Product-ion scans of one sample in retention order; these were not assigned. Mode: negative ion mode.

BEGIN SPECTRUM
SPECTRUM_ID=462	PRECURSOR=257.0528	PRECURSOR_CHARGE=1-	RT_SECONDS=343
peak	m/z	Height
1	51.821	3
2	61.987	100
3	162.243	3
4	193.048	9
5	209.143	3
END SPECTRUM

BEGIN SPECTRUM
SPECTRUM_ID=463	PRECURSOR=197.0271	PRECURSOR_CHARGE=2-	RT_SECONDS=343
peak	m/z	Height
1	92.026	8
2	106.029	6
3	107.036	4
4	122.024	43
5	123.054	4
6	137.035	83
7	150.019	30
8	150.074	7
9	153.052	100
10	153.063	24
11	154.069	70
12	178.025	27
13	178.058	10
14	179.064	10
END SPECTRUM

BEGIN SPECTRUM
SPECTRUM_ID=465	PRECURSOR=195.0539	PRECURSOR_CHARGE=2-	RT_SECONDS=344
peak	m/z	Height
1	93.029	5
2	122.024	15
3	123.027	35
4	130.991	8
5	137.034	21
6	138.038	47
7	148.059	6
8	151.022	16
9	151.050	14
10	152.044	14
11	152.056	53
12	153.050	100
13	177.050	17
14	179.029	21
END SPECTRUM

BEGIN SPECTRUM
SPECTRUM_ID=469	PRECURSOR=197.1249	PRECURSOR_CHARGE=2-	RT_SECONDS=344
peak	m/z	Height
1	92.026	10
2	104.219	4
3	106.029	6
4	122.024	51
5	137.035	91
6	138.041	4
7	150.019	34
8	150.074	7
9	153.052	100
10	153.064	26
11	154.069	71
12	178.025	30
13	178.058	13
14	179.064	8
END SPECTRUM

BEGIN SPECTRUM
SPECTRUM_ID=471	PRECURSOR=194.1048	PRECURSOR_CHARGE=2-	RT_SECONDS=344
peak	m/z	Height
1	92.026	6
2	106.028	8
3	107.036	3
4	120.021	2
5	121.039	2
6	122.024	30
7	122.047	3
8	137.035	57
9	147.056	6
10	150.019	20
11	151.050	54
12	152.046	100
13	176.046	13
14	178.025	19
END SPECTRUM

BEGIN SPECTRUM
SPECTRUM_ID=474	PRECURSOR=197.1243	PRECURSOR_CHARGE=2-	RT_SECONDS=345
peak	m/z	Height
1	83.435	4
2	92.025	8
3	106.028	5
4	122.024	50
5	137.035	87
6	138.041	4
7	150.019	36
8	150.074	4
9	153.051	100
10	153.063	20
11	154.069	72
12	178.025	28
13	178.058	6
14	179.065	8
END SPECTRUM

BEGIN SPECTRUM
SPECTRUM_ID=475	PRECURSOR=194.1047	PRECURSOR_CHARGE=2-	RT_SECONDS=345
peak	m/z	Height
1	92.025	3
2	92.972	2
3	106.029	7
4	107.036	2
5	120.045	2
6	122.024	26
7	137.035	37
8	146.047	3
9	147.055	5
10	150.019	16
11	151.050	52
12	152.046	100
13	176.046	12
14	178.025	17
END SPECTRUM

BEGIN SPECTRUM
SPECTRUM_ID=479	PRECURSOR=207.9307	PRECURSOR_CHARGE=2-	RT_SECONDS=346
peak	m/z	Height
1	87.924	79
2	88.932	8
3	90.948	3
4	101.940	3
5	103.919	100
6	104.927	11
7	105.935	12
8	106.943	6
9	118.942	4
10	123.945	10
11	133.874	3
12	145.930	5
13	153.691	3
14	179.936	26
END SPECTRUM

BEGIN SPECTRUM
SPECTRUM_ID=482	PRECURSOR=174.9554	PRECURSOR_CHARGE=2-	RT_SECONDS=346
peak	m/z	Height
1	54.623	1
2	54.626	2
3	116.927	3
4	118.965	20
5	146.960	100
6	154.991	1
7	174.955	11
END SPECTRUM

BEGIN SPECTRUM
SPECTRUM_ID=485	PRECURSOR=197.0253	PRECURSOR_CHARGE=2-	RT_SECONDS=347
peak	m/z	Height
1	92.026	8
2	107.036	4
3	122.024	43
4	123.053	3
5	137.035	71
6	138.040	4
7	150.019	27
8	150.074	7
9	153.052	100
10	153.063	22
11	154.069	70
12	178.025	27
13	178.059	8
14	179.065	10
END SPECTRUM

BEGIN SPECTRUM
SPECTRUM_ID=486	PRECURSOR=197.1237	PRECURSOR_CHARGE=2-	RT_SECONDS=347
peak	m/z	Height
1	92.026	7
2	106.029	4
3	107.036	7
4	117.926	4
5	122.024	48
6	137.035	71
7	150.019	26
8	150.074	8
9	153.052	100
10	153.064	25
11	154.069	67
12	178.025	28
13	178.059	9
14	179.065	8
END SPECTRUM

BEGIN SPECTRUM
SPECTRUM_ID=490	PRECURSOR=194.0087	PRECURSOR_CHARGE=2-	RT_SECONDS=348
peak	m/z	Height
1	92.026	6
2	106.029	5
3	107.036	2
4	121.040	2
5	122.024	31
6	122.047	3
7	137.035	45
8	146.048	2
9	147.055	4
10	150.018	19
11	151.050	56
12	152.046	100
13	176.046	12
14	178.025	17
END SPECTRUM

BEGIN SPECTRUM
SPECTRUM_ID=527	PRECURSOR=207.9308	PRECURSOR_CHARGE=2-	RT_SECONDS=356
peak	m/z	Height
1	87.924	93
2	88.932	8
3	90.948	3
4	103.919	100
5	104.927	15
6	105.935	8
7	106.942	7
8	118.942	5
9	123.945	8
10	145.930	6
11	166.049	4
12	167.628	3
13	179.518	3
14	179.936	24
END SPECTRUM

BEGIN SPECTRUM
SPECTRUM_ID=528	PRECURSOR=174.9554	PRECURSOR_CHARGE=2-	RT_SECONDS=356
peak	m/z	Height
1	54.624	1
2	116.928	4
3	118.965	21
4	146.960	100
5	174.956	11
END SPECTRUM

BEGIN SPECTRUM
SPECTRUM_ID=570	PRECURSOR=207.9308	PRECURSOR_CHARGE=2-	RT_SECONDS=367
peak	m/z	Height
1	87.924	77
2	88.932	9
3	101.940	3
4	103.919	100
5	104.927	13
6	105.935	10
7	106.942	7
8	118.943	4
9	123.945	8
10	127.869	3
11	137.080	3
12	145.930	6
13	153.694	3
14	179.935	23
END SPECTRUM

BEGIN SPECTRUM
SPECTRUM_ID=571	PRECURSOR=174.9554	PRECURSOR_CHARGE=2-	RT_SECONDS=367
peak	m/z	Height
1	54.624	1
2	54.627	1
3	116.927	3
4	118.965	20
5	146.960	100
6	154.992	1
7	174.955	9
END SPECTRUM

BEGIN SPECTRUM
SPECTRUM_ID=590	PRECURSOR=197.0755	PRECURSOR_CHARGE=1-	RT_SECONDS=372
peak	m/z	Height
1	89.920	4
2	106.005	4
3	122.024	11
4	137.035	23
5	153.052	20
6	153.064	7
7	154.069	15
8	162.838	11
9	178.025	7
10	187.950	5
11	197.076	100
END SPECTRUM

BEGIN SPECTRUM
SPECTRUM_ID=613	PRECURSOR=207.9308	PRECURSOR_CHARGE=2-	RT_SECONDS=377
peak	m/z	Height
1	83.434	3
2	87.924	91
3	88.932	11
4	90.947	5
5	101.940	3
6	103.919	100
7	104.927	11
8	105.935	11
9	106.943	8
10	118.943	7
11	123.945	9
12	145.929	4
13	162.932	3
14	179.936	22
END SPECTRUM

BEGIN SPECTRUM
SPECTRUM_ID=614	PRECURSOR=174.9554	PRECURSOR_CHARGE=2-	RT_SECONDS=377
peak	m/z	Height
1	54.625	2
2	116.928	3
3	118.965	20
4	146.960	100
5	154.991	1
6	174.955	8
END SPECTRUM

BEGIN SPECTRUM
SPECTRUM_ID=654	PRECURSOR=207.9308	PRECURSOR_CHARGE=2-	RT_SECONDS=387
peak	m/z	Height
1	65.022	3
2	70.293	3
3	87.924	76
4	88.932	8
5	103.919	100
6	104.927	11
7	105.935	10
8	106.943	7
9	118.943	6
10	120.298	3
11	123.945	9
12	145.931	6
13	179.936	22
END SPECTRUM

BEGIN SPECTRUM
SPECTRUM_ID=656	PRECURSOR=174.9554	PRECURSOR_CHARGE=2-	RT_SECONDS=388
peak	m/z	Height
1	54.624	1
2	54.627	2
3	116.927	3
4	118.965	19
5	146.960	100
6	174.956	10
END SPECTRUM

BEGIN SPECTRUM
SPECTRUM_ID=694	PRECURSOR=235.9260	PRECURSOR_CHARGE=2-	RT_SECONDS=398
peak	m/z	Height
1	87.924	65
2	88.932	31
3	90.948	9
4	101.940	24
5	102.948	40
6	103.919	100
7	104.927	4
8	106.943	11
9	123.945	5
10	145.930	48
11	146.938	44
12	164.930	13
13	190.928	12
14	235.926	5
END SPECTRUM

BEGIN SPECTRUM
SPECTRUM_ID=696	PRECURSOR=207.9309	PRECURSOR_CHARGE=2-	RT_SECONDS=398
peak	m/z	Height
1	74.075	3
2	87.924	86
3	88.932	5
4	103.919	100
5	104.927	15
6	105.935	8
7	106.943	8
8	117.670	3
9	118.943	8
10	121.565	3
11	123.945	9
12	127.869	4
13	145.930	5
14	179.936	31
END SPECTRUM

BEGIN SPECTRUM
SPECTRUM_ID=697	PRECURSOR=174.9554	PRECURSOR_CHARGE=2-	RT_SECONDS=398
peak	m/z	Height
1	54.626	2
2	116.927	3
3	118.965	22
4	146.960	100
5	154.991	1
6	174.955	11
END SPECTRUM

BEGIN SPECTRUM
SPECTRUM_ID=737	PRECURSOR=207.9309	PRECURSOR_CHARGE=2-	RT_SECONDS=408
peak	m/z	Height
1	69.799	3
2	87.924	80
3	88.932	6
4	90.948	4
5	101.941	4
6	103.919	100
7	104.927	7
8	105.935	12
9	106.943	8
10	118.943	3
11	123.946	10
12	145.930	4
13	166.062	3
14	179.936	26
END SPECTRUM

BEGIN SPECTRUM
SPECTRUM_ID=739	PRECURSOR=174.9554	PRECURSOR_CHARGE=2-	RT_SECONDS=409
peak	m/z	Height
1	54.625	2
2	54.628	1
3	116.927	3
4	118.965	22
5	146.960	100
6	174.955	11
END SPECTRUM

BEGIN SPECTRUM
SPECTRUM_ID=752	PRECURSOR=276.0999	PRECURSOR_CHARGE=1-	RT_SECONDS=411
peak	m/z	Height
1	54.180	1
2	61.987	100
3	64.688	1
4	71.271	1
5	74.391	1
6	75.314	1
7	96.642	1
8	101.953	1
9	121.351	3
10	121.361	1
11	212.096	5
END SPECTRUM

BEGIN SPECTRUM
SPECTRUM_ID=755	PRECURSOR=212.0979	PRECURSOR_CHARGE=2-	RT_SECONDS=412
peak	m/z	Height
1	107.036	2
2	122.024	3
3	137.035	41
4	138.041	3
5	152.045	4
6	153.052	12
7	165.096	2
8	168.085	9
9	169.091	28
10	170.098	4
11	178.025	2
12	193.080	1
13	194.087	2
14	212.097	100
END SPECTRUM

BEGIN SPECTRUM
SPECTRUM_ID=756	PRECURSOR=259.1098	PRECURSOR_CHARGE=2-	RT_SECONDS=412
peak	m/z	Height
1	56.936	5
2	74.199	4
3	137.034	9
4	170.097	8
5	213.104	100
6	236.065	5
END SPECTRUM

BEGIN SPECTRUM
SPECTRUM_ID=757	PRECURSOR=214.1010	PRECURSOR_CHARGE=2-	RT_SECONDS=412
peak	m/z	Height
1	108.040	5
2	123.027	6
3	137.035	55
4	138.038	100
5	139.045	8
6	151.022	4
7	153.052	15
8	154.056	33
9	167.106	7
10	169.091	7
11	170.096	52
12	171.101	91
13	195.090	7
14	196.097	9
END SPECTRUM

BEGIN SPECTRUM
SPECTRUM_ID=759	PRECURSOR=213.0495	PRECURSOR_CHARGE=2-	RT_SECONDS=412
peak	m/z	Height
1	92.026	2
2	107.036	5
3	122.024	5
4	123.054	2
5	137.035	100
6	138.041	9
7	150.019	3
8	153.052	31
9	166.102	4
10	169.091	28
11	170.098	62
12	178.025	3
13	194.087	3
14	195.093	5
END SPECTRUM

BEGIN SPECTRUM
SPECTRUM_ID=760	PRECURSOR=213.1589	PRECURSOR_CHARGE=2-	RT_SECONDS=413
peak	m/z	Height
1	107.037	5
2	122.024	6
3	131.314	2
4	133.423	2
5	137.035	100
6	138.041	7
7	153.052	36
8	166.103	4
9	169.091	36
10	170.097	70
11	175.975	2
12	178.025	2
13	194.085	2
14	195.093	2
END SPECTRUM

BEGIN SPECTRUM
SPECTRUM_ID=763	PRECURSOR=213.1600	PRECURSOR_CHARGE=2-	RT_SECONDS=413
peak	m/z	Height
1	107.037	4
2	121.039	3
3	122.023	6
4	137.035	100
5	138.041	8
6	148.059	3
7	150.018	3
8	153.052	34
9	166.103	4
10	169.091	30
11	170.097	72
12	178.026	4
13	194.087	5
14	195.092	5
END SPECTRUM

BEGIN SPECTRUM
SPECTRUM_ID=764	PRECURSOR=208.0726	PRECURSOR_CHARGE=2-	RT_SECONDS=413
peak	m/z	Height
1	106.029	1
2	107.036	3
3	122.024	2
4	137.035	53
5	146.048	1
6	150.019	1
7	150.043	1
8	150.055	1
9	152.046	25
10	161.071	2
11	165.066	46
12	178.026	1
13	190.062	4
14	208.072	100
END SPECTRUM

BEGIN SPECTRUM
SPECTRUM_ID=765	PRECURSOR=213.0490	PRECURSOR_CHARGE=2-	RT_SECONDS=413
peak	m/z	Height
1	107.037	5
2	122.023	5
3	123.053	2
4	137.035	100
5	138.041	7
6	150.019	3
7	153.052	33
8	166.102	5
9	169.091	32
10	170.098	71
11	178.025	3
12	194.087	4
13	195.093	6
END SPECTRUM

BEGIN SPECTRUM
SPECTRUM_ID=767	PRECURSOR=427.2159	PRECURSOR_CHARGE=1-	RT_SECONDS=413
peak	m/z	Height
1	96.028	5
2	137.035	7
3	170.098	7
4	213.104	100
5	401.112	5
6	410.468	5
END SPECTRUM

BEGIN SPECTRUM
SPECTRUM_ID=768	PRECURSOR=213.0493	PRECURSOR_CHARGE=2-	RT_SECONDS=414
peak	m/z	Height
1	107.036	4
2	122.024	5
3	137.035	100
4	138.041	8
5	150.018	4
6	153.052	33
7	154.057	2
8	165.095	2
9	166.103	5
10	169.091	31
11	170.098	69
12	178.025	2
13	194.087	3
14	195.093	6
END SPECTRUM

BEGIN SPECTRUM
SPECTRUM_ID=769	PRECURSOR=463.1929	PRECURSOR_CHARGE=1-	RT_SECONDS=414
peak	m/z	Height
1	119.019	21
2	150.147	22
3	195.855	20
4	212.095	44
5	213.104	100
END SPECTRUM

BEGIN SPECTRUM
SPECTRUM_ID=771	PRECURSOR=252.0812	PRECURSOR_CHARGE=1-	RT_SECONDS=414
peak	m/z	Height
1	52.064	8
2	171.099	14
3	188.173	6
4	214.107	100
END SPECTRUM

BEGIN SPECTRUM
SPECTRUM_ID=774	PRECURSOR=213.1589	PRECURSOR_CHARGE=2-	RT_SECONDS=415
peak	m/z	Height
1	107.037	4
2	122.024	6
3	137.035	100
4	138.041	9
5	138.085	2
6	153.052	32
7	154.709	2
8	166.103	6
9	169.091	31
10	170.098	65
11	178.025	3
12	184.084	2
13	194.088	3
14	195.093	5
END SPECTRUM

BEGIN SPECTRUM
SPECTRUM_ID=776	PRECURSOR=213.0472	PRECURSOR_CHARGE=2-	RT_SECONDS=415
peak	m/z	Height
1	107.036	4
2	122.024	6
3	123.054	2
4	137.035	100
5	138.041	8
6	150.019	3
7	153.052	32
8	165.096	1
9	166.103	4
10	169.091	26
11	170.098	65
12	178.025	3
13	194.086	4
14	195.092	5
END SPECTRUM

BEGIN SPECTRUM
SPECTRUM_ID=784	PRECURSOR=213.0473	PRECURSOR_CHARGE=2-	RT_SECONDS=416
peak	m/z	Height
1	52.613	2
2	107.036	4
3	116.548	2
4	122.024	5
5	137.035	100
6	138.041	8
7	150.019	3
8	153.052	38
9	166.103	5
10	169.091	35
11	170.098	79
12	178.025	3
13	194.086	3
14	195.093	5
END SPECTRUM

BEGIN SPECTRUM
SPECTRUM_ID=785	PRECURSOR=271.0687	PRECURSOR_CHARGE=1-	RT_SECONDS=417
peak	m/z	Height
1	59.530	3
2	61.283	2
3	61.987	100
4	63.693	2
5	105.159	3
6	117.660	3
7	121.346	3
8	146.584	4
9	170.715	3
10	180.571	3
11	207.064	10
12	253.605	3
END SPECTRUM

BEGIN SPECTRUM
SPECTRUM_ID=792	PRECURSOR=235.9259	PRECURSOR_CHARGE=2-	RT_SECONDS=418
peak	m/z	Height
1	87.924	73
2	88.932	31
3	90.947	10
4	101.940	26
5	102.948	39
6	103.919	100
7	104.927	10
8	105.935	7
9	106.942	10
10	145.930	47
11	146.938	48
12	164.930	11
13	190.928	14
14	235.926	5
END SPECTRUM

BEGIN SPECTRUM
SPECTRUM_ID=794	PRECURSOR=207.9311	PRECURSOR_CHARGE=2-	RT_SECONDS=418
peak	m/z	Height
1	92.025	2
2	103.919	3
3	106.029	2
4	107.037	4
5	122.024	6
6	122.048	2
7	134.060	2
8	137.035	100
9	150.019	3
10	152.046	52
11	161.071	4
12	165.066	91
13	178.026	3
14	190.062	8
END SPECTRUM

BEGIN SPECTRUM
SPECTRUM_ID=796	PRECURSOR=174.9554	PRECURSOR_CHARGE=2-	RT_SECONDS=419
peak	m/z	Height
1	54.625	2
2	102.971	1
3	116.927	3
4	118.965	21
5	146.960	100
6	154.992	2
7	174.956	11
END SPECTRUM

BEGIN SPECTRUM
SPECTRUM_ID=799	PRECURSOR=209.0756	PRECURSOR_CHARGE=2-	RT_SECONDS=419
peak	m/z	Height
1	107.037	1
2	123.027	2
3	127.458	1
4	137.035	16
5	138.039	27
6	151.022	2
7	152.046	7
8	153.050	12
9	162.075	3
10	165.066	5
11	166.070	32
12	179.181	1
13	191.065	3
14	209.076	100
END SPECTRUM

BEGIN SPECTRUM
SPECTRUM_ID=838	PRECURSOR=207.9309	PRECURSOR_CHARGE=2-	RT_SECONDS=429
peak	m/z	Height
1	87.924	88
2	88.932	12
3	103.919	100
4	104.927	12
5	105.935	10
6	106.943	6
7	118.943	7
8	123.946	11
9	137.034	17
10	145.930	4
11	152.046	10
12	165.066	22
13	166.061	4
14	179.935	25
END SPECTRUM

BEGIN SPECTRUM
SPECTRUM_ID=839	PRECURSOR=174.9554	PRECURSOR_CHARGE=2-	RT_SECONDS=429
peak	m/z	Height
1	54.624	1
2	54.627	2
3	102.971	1
4	116.928	3
5	118.965	21
6	146.960	100
7	154.992	1
8	174.955	11
END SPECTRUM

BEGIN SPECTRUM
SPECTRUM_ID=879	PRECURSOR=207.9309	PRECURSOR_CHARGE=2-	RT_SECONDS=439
peak	m/z	Height
1	87.924	71
2	88.932	10
3	101.939	5
4	103.919	100
5	104.927	14
6	105.935	10
7	106.943	8
8	118.943	5
9	123.946	11
10	137.035	8
11	152.046	5
12	163.940	5
13	165.066	13
14	179.936	21
END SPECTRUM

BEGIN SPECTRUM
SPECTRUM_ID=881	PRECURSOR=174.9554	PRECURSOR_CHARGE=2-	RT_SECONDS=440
peak	m/z	Height
1	54.624	1
2	54.627	2
3	116.928	3
4	118.965	21
5	146.960	100
6	154.991	1
7	174.955	10
END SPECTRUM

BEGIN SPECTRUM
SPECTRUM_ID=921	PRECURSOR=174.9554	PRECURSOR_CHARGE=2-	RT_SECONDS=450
peak	m/z	Height
1	116.928	3
2	118.965	20
3	146.960	100
4	154.992	1
5	174.955	10
END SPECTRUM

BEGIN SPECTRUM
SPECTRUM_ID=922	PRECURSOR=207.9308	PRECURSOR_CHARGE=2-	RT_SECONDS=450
peak	m/z	Height
1	59.105	3
2	87.924	84
3	88.932	7
4	90.948	4
5	103.919	100
6	104.927	10
7	105.935	10
8	106.942	6
9	118.942	7
10	123.945	15
11	137.034	6
12	145.930	4
13	166.060	4
14	179.935	22
END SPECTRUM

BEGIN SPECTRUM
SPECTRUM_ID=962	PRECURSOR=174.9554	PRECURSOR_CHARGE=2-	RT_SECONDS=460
peak	m/z	Height
1	54.626	2
2	102.970	1
3	116.928	3
4	118.965	21
5	146.960	100
6	174.955	11
END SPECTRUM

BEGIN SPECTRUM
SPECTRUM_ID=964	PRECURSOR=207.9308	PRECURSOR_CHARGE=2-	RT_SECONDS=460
peak	m/z	Height
1	87.924	88
2	88.932	9
3	103.919	100
4	104.927	11
5	105.935	10
6	106.942	8
7	118.943	7
8	123.946	16
9	145.930	4
10	163.940	3
11	165.066	3
12	179.935	27
13	193.877	3
14	199.737	3
END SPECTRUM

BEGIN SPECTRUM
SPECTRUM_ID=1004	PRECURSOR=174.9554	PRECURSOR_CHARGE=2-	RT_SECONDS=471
peak	m/z	Height
1	116.928	3
2	118.965	22
3	146.960	100
4	174.955	11
END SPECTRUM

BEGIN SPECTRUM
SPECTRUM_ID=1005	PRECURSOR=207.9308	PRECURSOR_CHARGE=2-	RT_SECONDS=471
peak	m/z	Height
1	87.924	91
2	88.932	13
3	96.190	4
4	101.940	4
5	103.919	100
6	104.927	10
7	105.935	13
8	106.942	5
9	118.943	5
10	123.946	13
11	145.930	8
12	152.855	4
13	179.936	24
14	197.563	4
END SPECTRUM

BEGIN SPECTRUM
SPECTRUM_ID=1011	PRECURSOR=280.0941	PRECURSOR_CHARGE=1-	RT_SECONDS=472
peak	m/z	Height
1	110.024	7
2	111.031	7
3	122.023	5
4	137.034	14
5	152.046	4
6	163.051	4
7	177.030	6
8	178.025	4
9	188.047	4
10	189.030	8
11	206.057	7
12	230.058	6
13	248.068	100
14	280.095	10
END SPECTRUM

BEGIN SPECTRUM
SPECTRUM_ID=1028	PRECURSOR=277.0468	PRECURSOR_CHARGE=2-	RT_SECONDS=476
peak	m/z	Height
1	50.603	2
2	56.814	2
3	59.411	2
4	108.020	5
5	111.380	2
6	138.019	100
7	148.767	3
8	192.989	15
9	220.099	2
10	227.171	2
END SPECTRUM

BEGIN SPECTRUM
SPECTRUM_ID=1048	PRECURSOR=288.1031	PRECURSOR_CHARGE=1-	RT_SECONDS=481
peak	m/z	Height
1	61.987	100
2	78.880	1
3	126.102	1
4	224.098	1
END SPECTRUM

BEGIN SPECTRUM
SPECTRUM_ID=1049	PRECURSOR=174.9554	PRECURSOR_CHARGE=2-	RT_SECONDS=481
peak	m/z	Height
1	54.626	2
2	116.927	3
3	118.965	20
4	146.960	100
5	154.992	1
6	174.955	10
END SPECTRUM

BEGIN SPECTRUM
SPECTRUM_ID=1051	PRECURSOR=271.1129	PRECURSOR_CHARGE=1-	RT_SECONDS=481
peak	m/z	Height
1	114.942	5
2	137.034	21
3	168.975	5
4	225.083	8
5	225.107	100
END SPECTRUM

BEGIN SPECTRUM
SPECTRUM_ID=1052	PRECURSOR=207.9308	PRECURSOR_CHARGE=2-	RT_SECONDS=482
peak	m/z	Height
1	69.644	4
2	69.799	4
3	87.924	86
4	88.932	9
5	94.961	4
6	103.919	100
7	104.927	12
8	105.935	6
9	106.942	6
10	118.943	8
11	123.945	12
12	132.386	4
13	145.929	5
14	179.935	26
END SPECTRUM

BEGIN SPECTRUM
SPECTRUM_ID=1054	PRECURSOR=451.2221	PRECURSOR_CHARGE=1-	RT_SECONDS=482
peak	m/z	Height
1	61.692	4
2	94.240	4
3	124.682	4
4	137.035	20
5	225.107	100
6	294.628	4
END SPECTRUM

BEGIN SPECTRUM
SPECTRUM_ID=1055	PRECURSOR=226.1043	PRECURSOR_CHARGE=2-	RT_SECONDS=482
peak	m/z	Height
1	107.036	4
2	108.040	3
3	137.035	79
4	138.038	100
5	152.045	8
6	153.049	11
7	153.061	4
8	154.067	2
9	182.101	5
10	183.104	41
11	208.099	7
END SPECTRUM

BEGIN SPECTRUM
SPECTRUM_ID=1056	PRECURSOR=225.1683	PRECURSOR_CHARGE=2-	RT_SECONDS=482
peak	m/z	Height
1	107.037	4
2	122.024	1
3	137.035	100
4	152.045	11
5	152.057	1
6	153.063	3
7	154.070	1
8	178.106	1
9	182.101	27
10	207.097	4
END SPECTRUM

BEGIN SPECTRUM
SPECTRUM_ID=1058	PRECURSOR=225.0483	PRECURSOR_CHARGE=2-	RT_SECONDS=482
peak	m/z	Height
1	107.037	4
2	122.024	1
3	137.035	100
4	152.045	11
5	152.057	2
6	153.062	2
7	167.077	1
8	178.106	1
9	182.101	25
10	207.096	3
END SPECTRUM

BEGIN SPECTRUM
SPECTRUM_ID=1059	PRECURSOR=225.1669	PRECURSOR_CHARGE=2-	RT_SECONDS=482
peak	m/z	Height
1	57.414	1
2	84.766	1
3	107.036	4
4	118.308	1
5	137.035	100
6	152.045	11
7	153.063	2
8	178.024	1
9	182.101	23
10	207.096	3
11	218.076	1
END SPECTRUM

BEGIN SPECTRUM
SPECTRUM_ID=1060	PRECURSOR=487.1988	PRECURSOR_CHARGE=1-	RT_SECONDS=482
peak	m/z	Height
1	63.953	8
2	73.900	9
3	137.036	10
4	178.946	10
5	224.098	12
6	225.107	100
END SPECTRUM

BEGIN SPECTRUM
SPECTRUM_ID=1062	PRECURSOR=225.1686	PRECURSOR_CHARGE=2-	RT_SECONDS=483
peak	m/z	Height
1	104.231	1
2	107.036	4
3	137.035	100
4	152.045	13
5	152.057	2
6	153.063	3
7	182.101	25
8	207.097	3
END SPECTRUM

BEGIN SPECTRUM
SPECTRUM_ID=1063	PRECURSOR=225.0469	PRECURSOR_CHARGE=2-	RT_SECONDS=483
peak	m/z	Height
1	107.036	4
2	122.024	1
3	137.035	100
4	152.046	11
5	152.057	2
6	153.063	2
7	178.107	2
8	182.101	27
9	207.097	4
END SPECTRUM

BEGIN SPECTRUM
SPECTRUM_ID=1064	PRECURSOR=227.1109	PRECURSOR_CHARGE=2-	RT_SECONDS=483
peak	m/z	Height
1	107.037	1
2	124.029	1
3	137.035	14
4	138.038	13
5	139.040	24
6	152.046	1
7	153.049	1
8	154.050	2
9	154.063	1
10	182.100	2
11	183.105	2
12	184.107	10
13	209.102	1
14	227.112	100
END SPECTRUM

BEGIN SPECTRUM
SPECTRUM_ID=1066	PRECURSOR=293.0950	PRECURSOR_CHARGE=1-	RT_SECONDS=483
peak	m/z	Height
1	119.842	2
2	137.035	20
3	152.046	3
4	182.101	7
5	225.107	100
6	272.986	2
END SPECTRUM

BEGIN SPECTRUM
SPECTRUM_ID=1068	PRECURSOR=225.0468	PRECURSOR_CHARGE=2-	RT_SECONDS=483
peak	m/z	Height
1	107.037	4
2	137.035	100
3	152.045	10
4	152.057	2
5	153.063	2
6	178.107	2
7	182.101	27
8	207.096	4
END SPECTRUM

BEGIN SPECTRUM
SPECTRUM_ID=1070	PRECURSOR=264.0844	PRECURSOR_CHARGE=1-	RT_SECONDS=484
peak	m/z	Height
1	61.094	3
2	137.035	6
3	138.038	11
4	153.819	3
5	201.074	3
6	226.110	100
END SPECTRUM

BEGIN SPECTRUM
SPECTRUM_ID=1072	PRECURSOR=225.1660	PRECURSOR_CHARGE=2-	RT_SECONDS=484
peak	m/z	Height
1	50.636	1
2	57.073	2
3	57.076	1
4	57.094	1
5	107.037	4
6	122.024	1
7	137.035	100
8	152.045	11
9	152.057	2
10	153.062	2
11	158.177	1
12	178.022	1
13	182.101	28
14	207.096	3
END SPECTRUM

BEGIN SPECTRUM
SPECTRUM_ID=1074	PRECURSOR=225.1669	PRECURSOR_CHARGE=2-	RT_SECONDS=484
peak	m/z	Height
1	92.977	1
2	107.037	3
3	134.615	1
4	136.027	1
5	137.035	100
6	147.251	1
7	152.045	8
8	152.057	3
9	178.105	1
10	182.101	24
11	207.096	3
END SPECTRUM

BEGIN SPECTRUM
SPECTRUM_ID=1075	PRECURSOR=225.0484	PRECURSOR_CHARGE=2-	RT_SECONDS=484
peak	m/z	Height
1	107.037	4
2	137.035	100
3	152.045	11
4	152.057	2
5	153.063	1
6	178.025	1
7	178.105	2
8	182.101	28
9	207.096	4
END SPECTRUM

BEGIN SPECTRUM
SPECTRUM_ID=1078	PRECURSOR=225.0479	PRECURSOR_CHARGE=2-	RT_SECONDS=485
peak	m/z	Height
1	107.036	4
2	122.023	2
3	137.035	100
4	152.046	11
5	152.057	2
6	153.063	3
7	154.070	1
8	178.025	1
9	178.106	1
10	182.101	28
11	207.096	4
END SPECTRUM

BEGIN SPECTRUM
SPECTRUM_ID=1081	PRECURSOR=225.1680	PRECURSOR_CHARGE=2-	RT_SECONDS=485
peak	m/z	Height
1	54.091	2
2	56.604	1
3	76.662	1
4	101.610	1
5	107.036	3
6	137.035	100
7	152.045	10
8	152.057	3
9	153.063	3
10	178.106	2
11	182.101	28
12	207.096	3
END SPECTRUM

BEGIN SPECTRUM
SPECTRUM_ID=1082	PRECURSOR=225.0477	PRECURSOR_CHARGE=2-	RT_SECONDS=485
peak	m/z	Height
1	107.037	3
2	122.024	1
3	137.035	100
4	152.045	10
5	152.057	3
6	153.063	2
7	178.106	2
8	182.101	26
9	207.097	3
END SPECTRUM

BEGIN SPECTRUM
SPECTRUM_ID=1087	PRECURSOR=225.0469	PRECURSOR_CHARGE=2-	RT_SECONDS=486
peak	m/z	Height
1	57.073	2
2	107.037	4
3	122.023	1
4	123.531	1
5	137.035	100
6	152.045	14
7	152.057	2
8	153.063	3
9	178.025	1
10	178.106	2
11	182.101	31
12	207.096	4
END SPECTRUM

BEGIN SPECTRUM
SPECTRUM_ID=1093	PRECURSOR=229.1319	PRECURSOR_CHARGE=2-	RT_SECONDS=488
peak	m/z	Height
1	51.090	1
2	91.270	1
3	97.370	1
4	120.072	1
5	122.024	3
6	137.035	31
7	138.041	3
8	153.052	12
9	154.069	2
10	185.120	4
11	186.126	9
12	211.122	2
13	229.132	100
14	241.802	1
END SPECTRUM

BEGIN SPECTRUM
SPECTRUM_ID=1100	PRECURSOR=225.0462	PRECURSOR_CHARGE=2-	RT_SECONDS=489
peak	m/z	Height
1	106.029	3
2	107.037	5
3	122.024	6
4	137.035	100
5	145.073	2
6	150.018	4
7	152.045	52
8	152.057	7
9	153.063	2
10	164.058	2
11	178.026	3
12	178.105	3
13	182.101	41
14	207.096	6
END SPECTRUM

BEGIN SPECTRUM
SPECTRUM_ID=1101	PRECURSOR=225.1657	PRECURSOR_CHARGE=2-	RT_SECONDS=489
peak	m/z	Height
1	106.029	3
2	107.036	5
3	117.665	2
4	122.024	6
5	137.035	100
6	150.019	3
7	152.045	52
8	153.063	3
9	153.681	2
10	164.058	3
11	178.026	3
12	178.106	3
13	182.101	43
14	207.097	7
END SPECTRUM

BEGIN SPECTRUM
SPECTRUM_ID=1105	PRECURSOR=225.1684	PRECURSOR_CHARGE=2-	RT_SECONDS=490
peak	m/z	Height
1	106.029	3
2	107.037	4
3	117.674	2
4	122.024	7
5	122.048	2
6	137.035	100
7	145.072	2
8	150.018	3
9	152.045	55
10	153.063	3
11	178.025	4
12	178.106	2
13	182.101	45
14	207.096	4
END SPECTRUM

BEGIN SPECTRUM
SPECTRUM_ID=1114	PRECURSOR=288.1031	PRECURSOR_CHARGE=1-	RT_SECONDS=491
peak	m/z	Height
1	61.987	100
2	125.920	2
3	224.099	2
4	228.971	2
END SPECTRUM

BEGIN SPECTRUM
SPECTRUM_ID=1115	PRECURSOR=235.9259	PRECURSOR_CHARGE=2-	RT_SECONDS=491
peak	m/z	Height
1	87.924	61
2	88.932	31
3	90.948	8
4	101.940	25
5	102.948	37
6	103.919	100
7	104.927	4
8	105.935	5
9	106.943	15
10	111.560	4
11	145.930	39
12	146.938	47
13	164.930	8
14	190.928	12
END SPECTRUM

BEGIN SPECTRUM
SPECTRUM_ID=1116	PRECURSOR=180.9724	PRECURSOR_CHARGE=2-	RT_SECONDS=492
peak	m/z	Height
1	54.262	3
2	57.975	3
3	62.082	3
4	62.837	3
5	65.338	4
6	69.706	3
7	82.401	3
8	83.024	6
9	84.336	3
10	92.993	4
11	112.985	100
12	114.272	3
13	135.452	4
14	136.983	8
END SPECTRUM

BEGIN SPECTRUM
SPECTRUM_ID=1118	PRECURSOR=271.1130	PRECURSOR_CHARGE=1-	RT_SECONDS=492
peak	m/z	Height
1	80.090	9
2	105.016	9
3	137.035	18
4	152.045	10
5	225.107	100
6	228.185	10
END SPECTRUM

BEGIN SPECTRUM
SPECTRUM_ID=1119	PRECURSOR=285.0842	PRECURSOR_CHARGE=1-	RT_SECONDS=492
peak	m/z	Height
1	61.987	100
2	74.015	2
3	78.979	2
4	221.082	3
END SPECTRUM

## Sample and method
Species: Homo sapiens
Mass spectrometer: Thermo Q Exactive HF hybrid Orbitrap
Method: reversed phase C18, negative mode, targeted PRM, derivatized SCFA
Time: mid-childhood
Clinical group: peanut allergy
Material: stool
Run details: treatment: peanut allergy_mid-childhood; chromatography: Reversed phase; Acquity BEH C18 (150 x 2mm, 1.7um)
Project: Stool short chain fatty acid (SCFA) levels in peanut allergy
